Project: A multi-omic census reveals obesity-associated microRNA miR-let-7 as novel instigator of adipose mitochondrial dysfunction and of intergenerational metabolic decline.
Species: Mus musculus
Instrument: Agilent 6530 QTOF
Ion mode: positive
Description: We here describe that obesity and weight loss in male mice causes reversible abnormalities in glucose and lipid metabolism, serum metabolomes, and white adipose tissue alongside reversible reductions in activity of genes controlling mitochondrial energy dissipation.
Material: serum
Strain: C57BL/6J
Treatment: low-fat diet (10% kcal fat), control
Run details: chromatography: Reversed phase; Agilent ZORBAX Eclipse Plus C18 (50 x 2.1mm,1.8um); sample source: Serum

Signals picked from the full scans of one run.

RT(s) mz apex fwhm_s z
503 118.087 1.5e3 4 -
503 140.068 7.6e2 4 -
503 430.387 1.3e3 1 -
503 393.295 8.5e2 4 -
504 312.360 1.1e3 2 -
504 150.028 8.8e2 6 -
504 684.196 8.1e2 5 -
504 997.695 7.9e2 11 -
504 901.427 6.8e2 5 -
505 242.929 1.4e3 4 -
505 689.494 8.0e2 5 -
505 895.485 7.3e2 10 -
505 443.306 1.4e3 4 -
505 227.124 1.3e3 8 -
505 114.067 1.3e3 16 -
505 195.124 9.9e2 8 -
505 391.285 1.4e3 9 -
506 388.393 2.1e3 2 -
506 294.177 9.1e2 6 -
506 900.442 8.8e2 16 1
506 426.314 8.5e2 7 -
506 473.266 7.4e2 5 -
506 941.708 6.9e2 6 -
506 667.478 6.7e2 8 -
506 335.222 1.2e3 5 -
506 894.487 9.4e2 27 -
506 471.277 8.0e2 1 -
506 145.110 7.9e2 4 -
507 85.102 2.6e3 54 -
507 983.702 6.9e2 6 -
507 71.086 3.5e3 49 1
507 121.170 9.6e2 8 -
507 273.166 7.2e2 3 -
507 242.925 1.1e3 12 -
508 100.157 9.8e2 4 -
508 435.325 8.5e2 4 -
508 135.003 8.1e2 13 -
508 663.452 1.0e3 9 -
508 915.419 8.9e2 11 -
508 601.452 7.6e2 1 -
508 355.273 7.2e2 3 -
508 703.476 6.8e2 4 -
509 340.385 2.2e3 1 -
509 480.235 1.5e3 11 -
509 722.499 8.0e2 2 -
509 124.086 6.7e2 4 -
509 352.341 7.5e2 3 -
509 391.280 1.7e3 2 -
509 227.125 1.3e3 8 -
509 645.470 7.8e2 5 2
509 341.382 6.9e2 2 -
509 274.273 6.7e2 6 -
510 215.128 7.0e2 6 -
510 509.284 6.9e2 7 -
510 601.435 7.1e2 1 -
510 501.163 6.6e2 6 -
510 276.166 1.1e3 5 -
510 273.167 7.9e2 5 -
510 435.332 7.4e2 2 -
511 458.280 1.7e3 3 -
511 623.455 8.4e2 5 2
511 147.984 9.4e2 11 -
511 147.076 7.5e2 5 -
511 678.468 7.1e2 3 -
511 377.231 9.1e2 3 -
511 1042.792 7.0e2 4 -
511 645.470 6.7e2 1 -
512 447.347 2.3e3 49 -
512 455.296 1.8e3 11 -
512 417.300 1.7e3 23 -
512 305.171 8.3e2 2 -
512 601.439 8.3e2 7 -
512 422.325 1.7e3 17 -
512 145.079 1.7e3 3 -
512 182.188 1.1e3 5 -
512 426.313 7.0e2 7 -
512 392.289 6.6e2 10 -
512 443.308 2.0e3 23 -
512 906.833 8.0e2 6 -
512 270.983 6.6e2 3 -
513 663.452 1.1e3 22 1
513 145.110 9.3e2 4 -
513 294.180 9.2e2 10 -
513 249.206 1.3e3 4 -
513 122.093 1.3e3 11 -
513 261.134 9.3e2 3 -
513 766.528 9.0e2 15 -
514 293.175 3.6e3 66 -
514 271.185 1.6e3 3 -
514 178.124 7.1e2 6 -
514 456.306 6.8e2 7 -
514 391.282 1.5e3 3 -
514 702.860 9.7e2 4 -
514 195.125 8.5e2 5 -
514 178.119 7.6e2 3 -
515 145.076 1.8e3 5 -
515 145.114 9.9e2 4 -
515 407.201 7.1e2 8 -
515 458.284 1.4e3 9 -
515 270.975 6.7e2 3 -
515 147.074 7.7e2 3 -
515 601.940 6.9e2 8 -
515 941.704 6.8e2 13 -
516 501.159 1.3e3 5 -
516 448.351 9.8e2 13 -
516 678.479 7.1e2 13 -
516 557.414 6.7e2 10 -
516 217.103 1.1e3 3 -
516 425.357 8.6e2 4 -
516 418.300 7.8e2 7 -
517 135.001 8.9e2 2 -
517 128.151 8.1e2 13 -
517 147.079 9.1e2 4 -
518 150.027 1.2e3 19 -
518 480.238 1.1e3 2 -
518 158.154 8.9e2 14 -
518 273.168 7.8e2 2 -
518 239.149 7.8e2 7 -
518 391.287 1.3e3 6 -
518 722.508 9.6e2 10 -
518 702.865 1.1e3 20 -
518 121.170 8.7e2 10 -
519 473.270 7.9e2 8 -
519 100.184 7.5e2 17 -
519 261.133 8.9e2 5 -
519 103.132 1.1e3 8 -
520 100.156 1.2e3 6 -
520 535.405 7.1e2 8 2
520 143.033 3.6e3 65 -
520 422.330 1.4e3 2 -
520 217.104 1.2e3 3 -
520 276.169 1.3e3 20 -
521 242.923 1.0e3 2 -
521 229.272 8.1e2 19 -
521 341.360 7.6e2 8 -
521 342.370 1.2e3 2 -
521 64.081 8.0e2 8 -
521 443.301 1.4e3 2 -
521 391.282 1.3e3 2 -
521 1013.668 8.6e2 13 -
522 455.301 2.1e3 12 -
522 128.151 8.3e2 11 -
522 298.346 6.7e2 9 -
522 430.913 2.1e3 4 -
522 383.202 1.3e3 4 -
522 485.192 1.2e3 15 -
522 838.839 1.1e3 31 -
522 352.340 9.6e2 6 -
522 263.078 9.2e2 2 -
522 147.983 1.3e3 7 -
522 766.532 9.5e2 16 -
522 722.505 9.4e2 7 -
522 941.706 7.1e2 6 -
523 435.335 1.0e3 12 -
523 471.255 7.7e2 3 -
523 294.179 8.2e2 3 -
523 459.282 7.7e2 4 -
523 634.454 7.0e2 6 -
523 438.506 1.1e3 3 -
523 64.082 7.8e2 11 -
523 361.222 7.5e2 4 -
524 57.071 1.3e3 34 -
524 456.313 7.8e2 6 -
524 360.342 7.3e2 11 -
524 145.080 1.8e3 8 -
524 383.207 1.3e3 5 -
524 261.132 1.1e3 7 -
524 678.473 8.2e2 5 -
524 304.297 7.3e2 12 -
524 998.696 6.8e2 24 -
524 406.203 1.8e3 24 -
525 498.902 1.5e3 11 -
525 471.267 8.9e2 5 -
525 770.859 6.9e2 5 -
525 342.373 1.3e3 8 1
525 810.560 7.3e2 22 1
525 922.789 6.6e2 6 -
525 468.419 2.4e3 5 -
525 458.282 1.6e3 17 -
525 983.714 1.1e3 24 -
525 448.346 9.0e2 13 -
526 997.692 9.4e2 25 -
526 408.366 9.4e2 2 -
526 999.693 7.6e2 40 -
526 496.415 7.4e2 11 -
526 369.286 7.0e2 2 -
526 469.411 1.1e3 4 -
526 448.354 7.3e2 3 -
526 149.124 6.9e2 8 -
527 391.282 1.1e3 2 -
527 598.630 7.2e2 3 -
527 446.890 7.4e2 6 -
527 273.165 7.3e2 2 -
527 485.194 1.2e3 4 -
527 257.304 1.1e3 13 -
527 352.337 9.5e2 4 -
528 59.061 1.0e3 12 -
528 331.208 6.9e2 12 -
528 422.327 1.5e3 10 -
528 598.622 7.6e2 4 1
528 229.275 6.9e2 3 -
528 456.307 6.8e2 8 -
529 417.299 1.4e3 12 -
529 360.340 7.6e2 4 -
529 406.306 6.9e2 4 -
530 122.093 1.6e3 15 -
530 242.928 8.9e2 8 -
530 229.269 7.8e2 3 -
530 114.066 1.0e3 16 -
531 452.519 1.1e3 4 -
531 722.501 9.5e2 10 -
531 426.309 7.0e2 5 -
531 100.156 1.4e3 9 -
531 100.184 7.7e2 8 -
531 678.477 9.7e2 10 -
531 368.428 7.4e2 4 -
532 471.280 6.8e2 3 -
532 182.190 1.1e3 9 -
532 459.274 8.2e2 5 -
532 408.367 7.4e2 6 -
532 195.125 7.4e2 10 -
533 485.190 1.5e3 6 -
533 121.171 9.3e2 5 -
533 422.322 1.4e3 3 -
533 664.459 7.0e2 12 -
533 273.170 6.9e2 3 -
533 147.079 9.1e2 4 -
533 349.233 7.6e2 4 -
534 122.092 1.4e3 7 -
534 425.215 1.3e3 6 -
534 566.892 1.3e3 4 -
534 294.182 7.8e2 9 -
534 150.030 7.3e2 2 -
534 229.274 7.1e2 4 -
534 406.206 1.6e3 2 -
534 257.305 1.2e3 4 -
534 124.087 8.2e2 22 -
535 403.234 9.2e2 4 -
535 393.303 7.2e2 4 -
535 405.299 1.6e3 27 -
535 340.359 2.2e3 31 -
536 672.522 9.1e2 4 1
536 150.025 8.2e2 2 -
536 944.984 7.0e2 3 -
536 100.156 1.4e3 3 -
536 145.114 1.2e3 4 -
536 147.073 9.1e2 2 -
536 178.122 8.4e2 17 -
536 100.183 7.8e2 8 -
536 959.962 7.0e2 13 -
537 352.336 8.2e2 7 -
537 135.002 7.6e2 8 -
537 628.498 1.2e3 4 1
537 276.168 1.2e3 18 -
537 766.528 9.3e2 10 -
537 480.236 1.5e3 18 -
537 426.316 9.0e2 5 -
537 448.351 8.8e2 8 -
538 121.140 1.7e3 10 -
538 566.885 1.4e3 15 -
538 634.873 1.0e3 4 -
538 770.850 9.6e2 33 -
538 393.295 7.6e2 2 -
538 455.308 2.0e3 39 1
538 422.326 1.5e3 11 1
538 584.474 1.4e3 4 1
538 150.028 8.4e2 4 -
538 430.915 2.0e3 48 -
538 498.902 1.5e3 13 -
538 257.301 1.1e3 8 -
538 861.608 8.1e2 18 -
538 284.332 7.6e2 3 -
538 1011.669 7.5e2 27 1
538 167.035 6.7e2 7 -
538 509.274 6.6e2 3 -
539 100.156 1.4e3 4 -
539 391.285 1.4e3 22 -
539 501.163 1.1e3 21 -
539 184.984 8.3e2 17 -
539 685.437 7.5e2 7 -
539 229.271 8.1e2 10 -
539 274.272 7.8e2 21 -
539 271.150 7.7e2 3 -
539 393.300 7.5e2 3 -
539 663.453 1.6e3 13 -
539 383.202 7.5e2 3 -
539 418.299 6.6e2 3 -
540 540.445 1.8e3 4 1
540 485.190 1.5e3 7 -
540 702.864 1.2e3 15 -
540 944.989 8.5e2 28 -
540 217.105 1.5e3 18 -
540 150.026 9.4e2 14 -
540 941.703 8.1e2 13 -
540 273.166 7.2e2 6 -
540 341.362 7.0e2 7 -
541 496.419 2.0e3 4 1
541 435.340 1.2e3 3 -
541 413.323 2.0e3 4 1
541 501.381 9.6e2 5 -
541 466.530 9.6e2 3 -
541 124.087 8.3e2 3 -
541 369.296 1.9e3 4 -
541 458.344 1.1e3 3 -
542 452.395 2.3e3 4 1
542 408.367 2.1e3 4 1
542 263.077 9.3e2 11 -
542 501.169 1.0e3 4 -
542 114.070 7.9e2 4 -
542 429.295 6.7e2 3 -
542 342.373 1.6e3 18 -
542 426.310 7.5e2 6 -
543 894.486 7.3e2 9 -
543 417.299 1.8e3 21 -
543 122.094 1.4e3 15 -
543 103.131 1.1e3 24 -
543 294.180 8.1e2 6 -
543 158.153 7.8e2 21 -
544 362.929 1.5e3 3 -
544 664.451 8.5e2 3 -
544 145.111 1.1e3 5 -
545 943.992 2.2e3 52 -
545 997.692 1.2e3 21 -
545 273.171 6.8e2 4 -
545 298.348 6.7e2 15 -
545 957.672 7.2e2 4 -
546 147.984 1.4e3 32 -
546 998.688 9.8e2 4 -
546 456.314 6.9e2 3 -
546 167.035 6.7e2 5 -
546 276.171 1.1e3 7 -
546 998.696 9.4e2 11 -
546 435.336 8.7e2 10 -
546 983.717 6.7e2 7 -
547 838.836 7.4e2 9 -
547 485.194 1.3e3 13 -
547 90.935 7.2e2 3 -
547 498.902 1.4e3 19 -
547 405.302 1.3e3 3 -
547 294.942 8.0e2 4 -
548 251.048 1.3e3 6 -
548 261.133 1.1e3 20 -
548 242.930 8.0e2 2 -
548 663.458 1.2e3 4 -
548 182.190 1.2e3 13 -
548 722.512 8.0e2 4 -
548 328.386 7.1e2 17 -
549 327.198 9.0e2 6 -
549 407.205 7.7e2 12 -
549 304.299 7.5e2 11 -
549 435.344 7.4e2 3 -
550 121.140 1.6e3 24 -
550 103.132 1.1e3 11 -
550 894.485 9.2e2 17 -
550 64.081 8.4e2 11 -
550 242.926 8.2e2 4 -
550 257.303 1.1e3 9 -
550 298.345 8.1e2 10 -
550 685.438 7.1e2 7 -
551 145.116 1.1e3 4 -
551 702.872 8.4e2 2 -
551 471.282 8.2e2 3 -
551 678.476 7.0e2 23 -
551 480.240 1.2e3 3 -
551 997.685 1.0e3 2 -
551 229.276 7.8e2 5 -
551 906.824 7.7e2 15 -
551 327.193 1.4e3 3 -
551 459.274 8.0e2 3 -
552 124.087 7.8e2 11 -
552 362.926 1.5e3 21 -
552 426.314 1.0e3 3 -
552 501.169 9.4e2 3 -
552 923.013 1.1e3 11 -
552 331.207 6.7e2 3 -
553 158.964 1.7e3 17 -
553 100.157 1.6e3 5 -
553 406.203 1.8e3 27 -
553 391.282 1.3e3 4 -
553 59.061 1.0e3 8 -
553 485.197 9.9e2 2 -
553 702.861 9.3e2 10 -
554 406.208 1.3e3 2 -
554 182.190 1.2e3 12 -
554 242.923 9.9e2 3 -
554 114.069 9.5e2 4 -
554 273.169 7.6e2 9 -
554 121.169 8.0e2 6 -
554 184.988 1.0e3 7 -
554 147.077 9.6e2 3 -
554 378.903 6.7e2 11 -
555 485.191 1.2e3 12 -
555 565.333 7.2e2 2 -
555 861.610 7.6e2 6 -
555 922.785 7.5e2 3 -
555 405.299 1.5e3 21 -
555 352.342 8.8e2 3 -
556 443.304 1.6e3 6 -
556 1013.670 1.0e3 28 -
556 664.455 8.2e2 16 -
